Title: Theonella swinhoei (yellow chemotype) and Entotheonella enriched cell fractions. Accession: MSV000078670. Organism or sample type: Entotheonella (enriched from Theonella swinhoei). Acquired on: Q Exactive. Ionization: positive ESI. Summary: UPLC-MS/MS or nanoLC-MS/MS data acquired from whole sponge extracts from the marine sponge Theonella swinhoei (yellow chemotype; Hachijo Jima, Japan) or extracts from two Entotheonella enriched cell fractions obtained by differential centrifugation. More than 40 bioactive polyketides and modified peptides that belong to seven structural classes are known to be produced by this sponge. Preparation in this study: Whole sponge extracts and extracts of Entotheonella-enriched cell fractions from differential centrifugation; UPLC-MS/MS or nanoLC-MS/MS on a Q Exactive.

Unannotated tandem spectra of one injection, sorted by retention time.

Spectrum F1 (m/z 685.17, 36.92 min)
157.1224   4
175.1328   7
195.0839   6
233.1737   3
320.2548   7
353.2659   100
354.2693   28
355.2716   5
403.2811   13
404.2851   3
457.2643   7

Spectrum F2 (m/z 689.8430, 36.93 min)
149.0233   12
157.1223   39
159.1378   10
175.1329   100
176.1365   14
233.1743   38
291.2152   9
299.0603   10
313.2729   24
320.2557   27
335.1909   25
409.1600   10
447.2906   11
505.3336   10

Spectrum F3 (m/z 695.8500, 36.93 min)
171.1380   78
175.1330   40
227.2005   100
233.1747   21
283.2628   33
309.2787   43
353.2661   29
365.2660   21
367.2817   20
505.3345   18
525.1803   27
563.3774   16
581.2430   42
679.4603   17

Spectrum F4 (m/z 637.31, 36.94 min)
171.1380   41
227.2005   47
239.1065   29
304.2609   27
305.2640   20
320.2556   77
337.0236   24
353.2658   100
354.2692   62
357.2031   22
393.0859   21
525.1802   45
526.1846   15
581.2423   38

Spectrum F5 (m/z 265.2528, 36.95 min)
55.0551   18
57.0708   20
67.0550   49
69.0707   62
81.0706   93
83.0861   61
93.0704   27
95.0861   100
97.1016   44
109.1016   63
111.1172   17
121.1015   31
123.1172   27
135.1170   31

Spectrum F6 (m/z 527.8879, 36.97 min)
151.0154   18
157.1222   46
169.0262   40
171.1015   32
175.1330   100
213.0522   22
227.2006   30
233.1747   28
245.0791   31
256.2627   25
282.2781   25
410.2344   16
452.2260   23
480.2566   38

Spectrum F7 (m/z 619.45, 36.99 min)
135.0806   15
149.0235   8
157.1225   7
175.1331   14
233.1745   6
239.1066   100
240.1101   17
263.2373   6
281.1536   13
295.1691   17
296.1741   7
304.2609   5
320.2557   14
339.2497   7

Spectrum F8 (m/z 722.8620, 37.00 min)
157.1221   39
159.1384   5
171.1385   17
173.1175   5
175.1329   100
227.2005   26
233.1744   30
309.2779   7
335.1895   8
354.2079   11
495.0401   6
505.3349   7
563.3729   6
650.7694   6

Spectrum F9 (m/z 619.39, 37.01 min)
134.0730   5
135.0806   14
149.0235   4
157.1223   7
175.1331   13
211.1117   4
233.1742   4
239.1066   100
240.1099   18
281.1532   13
295.1691   16
296.1749   7
304.2605   5
320.2557   11

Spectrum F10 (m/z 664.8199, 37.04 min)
157.1223   16
175.1331   29
233.1744   13
282.2784   10
313.2747   21
320.2556   10
341.1771   10
352.1906   17
353.2087   14
354.2090   100
355.2122   29
359.0292   23
592.4404   41
593.4418   21

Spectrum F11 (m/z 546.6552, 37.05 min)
157.1222   37
159.1380   4
175.1330   100
176.1359   5
215.1632   4
233.1754   27
268.2623   4
282.2783   5
291.2162   7
309.2271   4
309.2799   29
367.1009   5
447.2910   4
505.3322   15

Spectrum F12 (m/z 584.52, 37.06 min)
227.1998   4
256.2633   29
283.2613   4
302.2451   20
303.2491   5
304.2608   100
305.2646   16

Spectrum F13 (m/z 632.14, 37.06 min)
149.0232   5
175.1333   6
282.2772   4
302.2450   14
304.2603   28
353.2657   100

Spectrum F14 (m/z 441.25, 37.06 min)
95.0861   5
133.0859   4
157.0835   4
301.2520   5
323.1667   13
335.1893   5
341.1772   19
342.1799   4
352.1891   9
353.2060   7
354.2088   100
355.2118   24
382.2036   21
383.2074   6

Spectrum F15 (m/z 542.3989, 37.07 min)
157.1222   35
169.0251   6
175.1329   100
176.1362   6
185.0616   7
205.1206   7
227.2007   50
228.2036   7
233.1742   25
248.7764   5
256.2630   32
257.2664   10
352.1930   6
505.3325   9

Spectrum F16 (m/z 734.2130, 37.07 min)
157.1222   42
175.1330   100
176.1365   10
233.1748   56
291.2167   15
353.2661   13
389.2500   16
403.2816   30
447.2923   23
455.3990   11
505.3342   24
563.3762   28
621.4188   28
679.4603   27

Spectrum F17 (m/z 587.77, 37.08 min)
149.0232   7
256.2635   67
257.2671   16
282.2801   3
304.2610   100
305.2643   34
306.2680   4
307.2234   4

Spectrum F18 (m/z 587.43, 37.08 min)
149.0234   4
256.2633   43
257.2664   9
304.2608   100
305.2643   30
307.2242   4

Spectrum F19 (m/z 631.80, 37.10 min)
149.0234   24
157.1224   14
175.1329   27
233.1749   13
247.2415   14
265.2521   13
282.2791   38
283.2824   12
302.2452   72
303.2481   13
304.2610   19
313.2734   26
351.2501   18
353.2660   100

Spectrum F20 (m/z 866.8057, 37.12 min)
87.0446   4
89.0603   5
113.0599   3
115.0757   3
117.0913   4
302.2450   13
303.2487   4
304.2607   100
305.2641   21

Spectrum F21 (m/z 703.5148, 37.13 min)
157.1227   31
169.0260   11
175.1328   100
184.9512   11
233.1736   36
313.2735   18
354.2073   15
372.1757   17
447.2936   17
505.3356   14
511.2166   17
621.4185   30
679.4623   32
701.4802   14

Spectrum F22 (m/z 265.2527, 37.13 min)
55.0550   21
57.0707   23
67.0550   44
69.0707   65
71.0863   21
81.0705   77
83.0862   60
95.0861   100
97.1017   50
109.1016   63
111.1171   24
121.1015   41
123.1171   30
135.1168   34

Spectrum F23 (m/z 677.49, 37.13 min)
157.1223   3
171.1380   5
175.1329   6
227.2004   8
239.2368   28
240.2403   3
257.2473   7
309.2790   3
313.2734   100
314.2767   16
362.3028   5
411.1422   3
484.1707   8

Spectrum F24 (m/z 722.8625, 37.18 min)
157.1225   56
171.1382   35
175.1329   100
227.2005   41
233.1754   33
309.2283   7
309.2789   14
335.1909   10
341.1768   7
352.1913   8
354.2080   16
447.2928   8
679.0427   8
679.4604   8

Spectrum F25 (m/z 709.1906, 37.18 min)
157.1223   39
175.1330   98
233.1746   42
313.2723   16
335.1912   18
352.1883   17
353.2106   25
353.2646   13
354.2089   82
381.3518   11
399.3614   29
428.3904   33
590.4308   12
592.4391   100

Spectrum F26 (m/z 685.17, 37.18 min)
175.1332   7
195.0838   4
233.1740   3
320.2559   9
353.2661   100
354.2694   28
355.2729   4
403.2819   12
404.2878   4
405.2961   4
457.2651   5

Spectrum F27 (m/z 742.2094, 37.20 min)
157.1225   43
159.1382   7
171.1380   26
173.1176   6
175.1331   100
227.2001   34
233.1747   41
251.1849   6
283.2623   17
299.0610   10
309.2798   17
359.0291   6
447.2933   5
621.4150   5

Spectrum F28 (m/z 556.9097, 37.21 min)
157.1225   29
175.1330   87
223.0640   27
233.1746   29
263.2360   21
285.0092   26
286.0090   21
299.0609   17
300.0619   16
302.2447   19
304.2611   100
355.0697   25
356.0698   37
357.0686   39

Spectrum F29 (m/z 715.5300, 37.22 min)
157.1224   5
175.1329   14
227.2003   6
233.1745   6
283.2629   100
284.2662   25
310.1586   10
311.1642   4
313.2734   15
329.1768   12
347.1880   6
563.3785   4
621.4175   4
679.4603   4

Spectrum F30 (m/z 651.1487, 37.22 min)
157.1224   11
171.1380   83
175.1330   27
227.2005   100
228.2038   12
239.1067   24
283.2629   26
309.2787   35
320.2559   83
321.2609   17
322.1638   12
323.1664   17
341.1771   20
371.2186   12
